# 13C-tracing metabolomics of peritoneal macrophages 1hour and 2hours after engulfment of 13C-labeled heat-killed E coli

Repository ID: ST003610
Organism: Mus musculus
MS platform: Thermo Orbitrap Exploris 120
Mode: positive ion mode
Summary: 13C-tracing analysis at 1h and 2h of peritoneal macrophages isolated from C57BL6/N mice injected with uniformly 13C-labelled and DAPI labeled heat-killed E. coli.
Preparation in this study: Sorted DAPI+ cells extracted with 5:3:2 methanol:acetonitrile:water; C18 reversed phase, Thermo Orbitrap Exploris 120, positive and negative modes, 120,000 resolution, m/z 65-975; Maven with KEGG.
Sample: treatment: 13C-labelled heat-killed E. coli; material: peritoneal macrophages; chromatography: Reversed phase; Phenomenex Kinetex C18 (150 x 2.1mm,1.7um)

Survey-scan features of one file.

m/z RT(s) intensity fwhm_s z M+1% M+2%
531.409 213 2.9e5 5 1 28 -
491.408 213 1.5e5 11 - - -
175.098 213 1.7e5 2 - - -
85.040 213 7.3e4 3 - - -
161.082 214 3.2e5 10 - - -
177.113 214 2.8e5 2 - - -
178.109 214 1.9e5 10 - - -
206.140 214 1.7e5 1 - - -
202.109 214 1.5e5 6 - - -
204.124 214 1.4e5 8 - - -
208.156 214 1.3e5 6 - - -
191.129 214 1.1e5 1 - - -
189.113 214 9.3e4 5 - - -
233.151 214 9.3e4 2 - - -
216.125 214 8.6e4 7 - - -
229.120 214 7.6e4 25 - - -
165.077 214 7.4e4 12 - - -
176.106 214 6.6e4 10 - - -
245.151 214 5.4e4 11 - - -
200.093 214 1.0e5 3 - - -
489.392 215 2.5e5 6 1 34 -
740.556 216 6.1e4 6 - - -
123.079 216 5.0e5 7 - - -
517.423 216 1.5e5 7 1 26 -
423.252 216 6.1e4 2 - - -
101.035 217 5.0e5 4 - - -
115.050 217 1.7e5 4 - - -
429.373 217 8.1e4 7 - - -
111.522 217 2.5e5 16 - - -
529.423 217 1.5e5 37 - - -
545.455 217 6.8e4 18 - - -
566.514 217 5.6e4 13 - - -
90.977 217 8.6e5 23 - - -
543.439 217 8.6e4 10 - - -
513.428 217 7.9e4 15 - - -
573.450 217 6.2e4 14 - - -
235.167 218 7.4e4 7 - - -
184.073 218 5.8e4 6 - - -
228.008 218 5.5e4 2 - - -
97.076 218 1.1e6 3 - - -
